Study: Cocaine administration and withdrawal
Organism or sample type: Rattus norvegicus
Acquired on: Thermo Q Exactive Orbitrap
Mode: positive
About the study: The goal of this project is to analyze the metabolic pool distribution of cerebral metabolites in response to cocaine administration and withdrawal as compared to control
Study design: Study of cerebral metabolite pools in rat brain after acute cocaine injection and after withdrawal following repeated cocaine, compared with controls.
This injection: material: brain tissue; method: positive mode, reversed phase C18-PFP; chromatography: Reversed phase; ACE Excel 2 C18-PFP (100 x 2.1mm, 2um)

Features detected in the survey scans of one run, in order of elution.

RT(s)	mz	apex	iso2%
284	535.5	5.8e4	-
284	527.5	5.7e4	-
284	205.1	4.5e4	-
284	636.7	4.1e4	-
284	639.1	4.0e4	-
284	534.9	3.8e4	-
284	793.4	3.7e4	-
284	188.0	3.5e4	-
284	260.1	3.5e4	-
284	624.6	3.1e4	-
284	533.5	3.1e4	-
284	517.6	3.0e4	-
285	648.2	6.7e4	-
285	647.1	6.5e4	-
285	543.8	5.4e4	-
285	634.6	4.1e4	-
285	541.8	4.0e4	-
285	542.7	3.3e4	-
285	633.3	3.0e4	-
285	184.5	2.9e4	-
285	815.1	2.6e4	-
285	540.7	2.6e4	-
285	972.8	9.2e4	-
285	649.1	4.7e4	-
285	932.4	4.6e4	-
285	551.4	3.8e4	-
285	651.2	3.5e4	-
285	657.1	2.8e4	-
285	640.3	2.7e4	-
286	379.2	6.0e4	-
286	401.4	5.3e4	-
286	664.8	5.1e4	-
286	675.0	4.8e4	-
286	557.5	4.8e4	-
286	549.7	4.4e4	-
286	564.1	3.9e4	-
286	539.6	3.7e4	-
286	673.3	3.6e4	-
286	669.9	3.0e4	-
286	661.6	2.9e4	-
286	551.0	2.9e4	-
286	565.2	2.9e4	-
286	330.2	2.7e4	-
286	666.7	2.7e4	-
286	395.2	6.2e4	-
286	572.6	4.5e4	-
286	547.0	3.3e4	-
286	858.7	3.2e4	-
286	576.1	2.9e4	-
287	882.9	4.1e4	-
287	568.7	3.1e4	-
287	233.1	2.5e4	-
287	586.4	4.4e4	-
287	960.8	3.2e4	-
288	244.1	6.1e4	-
288	228.2	5.7e4	-
288	942.1	4.0e4	-
288	338.0	2.6e4	-
288	204.8	6.7e4	-
288	301.2	2.9e4	-
289	442.2	2.7e4	-
289	230.7	2.6e4	-
289	409.2	2.5e4	-
290	944.2	1.2e5	-
290	961.7	1.0e5	-
290	964.2	9.4e4	-
290	898.2	9.3e4	-
290	893.4	9.1e4	-
290	847.1	8.2e4	-
290	971.9	6.0e4	-
290	930.8	4.9e4	-
290	925.4	4.8e4	-
290	956.6	4.7e4	-
290	966.8	1.3e5	-
290	983.8	1.1e5	-
290	950.6	9.9e4	-
290	872.8	9.4e4	-
290	916.3	9.1e4	-
290	920.6	8.9e4	-
290	981.0	8.7e4	-
290	959.0	8.0e4	-
290	964.9	7.8e4	-
290	934.6	7.2e4	-
290	982.3	6.8e4	-
290	904.0	5.0e4	-
290	948.3	4.7e4	-
290	879.8	4.4e4	-
290	947.1	4.0e4	-
290	960.9	2.6e4	-
291	936.2	1.2e5	-
291	976.9	1.0e5	-
291	940.1	1.0e5	-
291	970.5	9.5e4	-
291	904.9	6.9e4	-
291	902.2	5.3e4	-
291	996.1	4.7e4	-
291	962.2	4.4e4	-
291	837.3	4.3e4	-
291	818.9	3.7e4	-
291	955.1	3.3e4	-
291	952.3	2.8e4	-
291	907.5	7.1e4	-
291	966.2	6.9e4	-
291	992.8	4.4e4	-
291	994.4	3.6e4	-
291	913.5	3.4e4	-
291	242.1	3.2e4	-
291	915.3	3.0e4	-
291	348.1	2.6e4	-
292	906.9	1.1e5	-
292	850.3	9.0e4	-
292	890.7	7.9e4	-
292	989.5	7.1e4	-
292	779.3	4.9e4	-
292	918.4	4.4e4	-
292	900.5	3.4e4	-
292	722.2	3.3e4	-
292	805.5	2.9e4	-
292	214.2	2.5e4	-
292	878.6	7.4e4	-
292	936.9	6.1e4	-
292	889.1	5.1e4	-
292	219.1	4.7e4	-
292	980.0	3.6e4	-
292	828.1	3.4e4	-
292	838.8	3.3e4	-
292	784.0	2.6e4	-
293	200.9	7.6e4	-
293	993.7	6.9e4	-
293	976.1	6.0e4	-
293	497.9	4.9e4	13
293	830.0	4.0e4	-
293	997.2	3.6e4	-
293	776.8	2.9e4	-
293	796.3	2.8e4	-
293	206.2	6.3e4	-
293	922.6	4.3e4	-
293	874.9	3.8e4	-
293	972.9	3.3e4	-
293	761.7	2.8e4	-
293	971.5	2.7e4	-
293	823.5	6.2e4	-
293	195.1	5.5e4	-
293	836.0	4.0e4	-
294	902.8	6.0e4	-
294	947.5	5.9e4	-
294	803.9	4.9e4	-
294	172.2	4.1e4	-
294	940.3	3.9e4	-
294	933.4	2.5e4	-
294	164.2	4.0e4	-
295	985.2	5.9e4	-
295	351.8	3.9e4	-
295	293.3	4.5e4	-
295	240.2	3.3e4	-
295	329.1	2.7e4	-
296	405.3	1.2e5	-
296	376.2	8.9e4	-
296	404.4	8.5e4	-
296	390.9	7.3e4	-
296	406.7	4.8e4	-
296	365.1	4.6e4	-
296	545.3	4.0e4	-
296	296.2	3.7e4	-
296	865.9	3.3e4	-
296	295.0	3.0e4	-
296	508.2	3.0e4	-
296	447.3	2.8e4	-
296	576.3	2.8e4	-
296	403.3	2.8e4	-
296	965.5	2.6e4	-
296	376.9	1.1e5	-
296	253.1	9.4e4	-
296	262.9	8.0e4	-
296	265.0	7.1e4	-
296	405.9	6.9e4	-
296	408.5	6.1e4	-
296	407.5	5.1e4	-
296	389.9	5.0e4	-
296	292.5	5.0e4	-
296	809.0	3.3e4	-
296	278.6	3.0e4	-
296	386.1	2.6e4	-
297	270.1	5.2e4	-
297	803.2	4.2e4	-
297	390.6	3.7e4	-
297	113.2	2.8e4	-
297	373.8	2.8e4	-
297	831.7	3.3e4	-
298	488.9	3.0e4	-
298	511.3	2.9e4	-
298	470.2	2.8e4	-
298	505.6	6.0e4	-
298	500.3	4.0e4	-
298	475.5	2.9e4	-
298	231.2	4.7e4	-
299	299.3	4.2e4	-
299	300.3	3.1e4	-
299	451.2	6.8e4	-
300	185.3	7.3e4	-
300	498.1	5.8e4	-
300	503.4	3.1e4	-
300	467.4	4.2e4	-
300	343.3	3.8e4	-
301	246.2	5.8e4	-
301	164.2	5.3e4	-
301	250.0	4.6e4	-
301	304.1	3.5e4	-
302	326.5	1.2e5	-
302	384.1	5.4e4	-
302	264.0	3.0e4	-
302	195.9	9.4e4	-
302	232.1	4.1e4	-
302	269.0	3.9e4	-
302	215.2	3.9e4	-
302	211.2	2.7e4	-
303	258.1	6.8e4	-
303	241.0	5.5e4	-
303	283.0	3.8e4	-
303	259.2	3.0e4	-
303	351.3	2.9e4	-
303	195.0	8.6e4	-
303	256.2	4.2e4	-
303	447.0	6.2e4	-
303	248.1	6.0e4	-
303	484.3	3.7e4	-
303	489.3	2.7e4	-
304	598.7	1.2e5	-
304	533.4	4.1e4	-
304	233.2	4.0e4	-
304	528.3	3.0e4	-
304	239.2	8.5e4	-
304	563.5	4.3e4	-
304	558.2	3.7e4	-
304	559.5	3.5e4	-
304	621.9	2.7e4	-
305	389.2	8.5e4	-
305	299.2	6.6e4	-
305	391.2	6.2e4	-
305	357.2	4.1e4	-
305	373.2	3.4e4	-
305	393.3	3.1e4	-
305	353.2	2.9e4	-
305	339.2	7.5e4	-
305	251.1	4.9e4	-
306	284.1	1.1e5	-
306	267.2	5.8e4	-
306	525.3	5.3e4	-
306	168.3	3.5e4	-
306	519.9	9.5e4	22
306	95.1	4.4e4	-
306	454.0	4.4e4	-
306	358.3	3.2e4	-
307	545.5	7.0e4	-
307	539.4	5.3e4	-
307	324.3	4.9e4	-
307	523.2	4.8e4	-
307	426.4	4.2e4	-
307	302.1	3.8e4	-
307	503.4	3.3e4	-
307	254.2	3.2e4	-
307	341.3	1.3e5	-
307	570.2	8.9e4	-
307	347.2	8.5e4	-
307	327.3	3.7e4	-
307	538.1	2.8e4	-
307	502.7	2.6e4	-
307	296.2	5.1e4	-
307	417.3	2.8e4	-
307	412.1	2.7e4	-
308	229.2	1.2e5	-
308	277.2	5.7e4	-
308	228.3	4.0e4	-
308	244.1	1.1e5	-
308	245.3	6.5e4	-
308	216.2	4.1e4	-
308	230.1	3.6e4	-
309	621.5	4.6e4	-
309	616.4	3.0e4	-
309	275.1	2.7e4	-
309	586.1	2.6e4	-
309	354.2	1.1e5	16
309	359.3	1.1e5	-
309	265.2	8.2e4	-
309	243.1	7.3e4	-
309	225.1	7.0e4	-
309	428.4	3.9e4	-
309	276.1	3.6e4	-
309	237.2	3.2e4	-
309	242.3	3.2e4	-
309	282.4	3.1e4	-
310	200.9	9.6e4	-
310	236.2	5.3e4	-
310	595.3	4.5e4	-
310	377.2	4.0e4	-
310	669.2	3.9e4	-
310	971.7	3.9e4	-
310	344.0	3.7e4	-
310	590.2	3.1e4	-
310	646.1	2.7e4	-
310	647.1	6.4e4	-
310	995.0	4.7e4	-
310	384.0	3.8e4	-
310	345.2	3.1e4	-
310	466.3	6.9e4	-
310	574.3	4.2e4	-
310	471.4	3.7e4	-
310	213.1	3.4e4	-
310	665.1	3.0e4	-
311	320.2	8.0e4	-
311	650.6	5.9e4	-
311	235.2	9.6e4	-
311	297.2	6.6e4	-
311	200.2	5.3e4	-
311	294.0	4.6e4	-
311	240.2	2.9e4	-
312	642.2	8.9e4	24
312	95.5	6.9e4	-
312	611.5	4.1e4	-
312	679.5	4.1e4	-
312	674.4	3.7e4	-
312	647.5	2.7e4	-
312	426.2	1.1e5	-
312	191.2	6.0e4	-
312	533.5	4.2e4	-
312	456.4	3.5e4	-
312	457.5	3.1e4	-
312	539.4	2.9e4	-
312	440.5	2.8e4	-
312	431.3	2.6e4	-
313	298.1	6.8e4	-
313	281.2	6.7e4	-
313	533.9	3.9e4	-
313	249.2	3.4e4	-
313	193.1	3.3e4	-
313	623.4	2.7e4	-
313	649.6	2.5e4	-
313	167.1	7.9e4	-
313	598.2	3.1e4	-
313	303.1	2.9e4	-
313	603.4	2.8e4	-
314	360.0	6.6e4	-
314	365.2	4.0e4	-
314	671.5	3.7e4	-
314	314.1	8.7e4	-
314	319.2	5.0e4	-
314	227.2	3.1e4	-
314	262.1	8.4e4	-
314	283.3	8.1e4	-
314	105.0	8.0e4	-
314	268.2	6.7e4	-
314	872.4	5.4e4	-
314	270.2	3.8e4	-
314	737.6	3.2e4	-
315	289.2	1.1e5	-
315	329.2	7.1e4	-
315	450.9	5.0e4	-
315	425.2	4.8e4	-
315	388.3	4.3e4	-
315	606.7	2.7e4	-
316	461.3	1.3e5	-
316	445.4	9.6e4	-
316	420.0	6.7e4	-
316	429.4	6.6e4	-
316	463.3	6.6e4	-
316	450.0	6.5e4	-
316	465.3	4.5e4	-
316	422.3	4.3e4	-
316	392.3	4.3e4	-
316	612.5	3.9e4	-
316	423.3	3.6e4	-
316	684.3	3.1e4	-
316	629.2	2.8e4	-
316	393.3	2.7e4	-
316	333.4	7.8e4	-
316	299.3	6.2e4	-
316	654.7	5.0e4	-
316	295.1	3.2e4	-
316	417.2	3.1e4	-
317	271.3	5.5e4	-
317	338.1	4.0e4	-
317	407.2	2.6e4	-
317	254.3	2.6e4	-
317	114.2	6.2e4	-
317	399.3	4.9e4	-
317	538.3	3.9e4	-
317	421.4	3.8e4	-
317	289.0	3.1e4	-
317	431.3	2.8e4	-
317	543.3	2.5e4	-
318	522.5	7.1e4	21
318	358.2	3.9e4	-
318	274.2	3.7e4	-
318	619.6	3.5e4	-
318	620.5	2.9e4	-
319	345.3	4.7e4	-
319	522.9	3.9e4	-
319	269.2	3.3e4	-
319	691.5	3.2e4	-
319	157.3	2.6e4	-
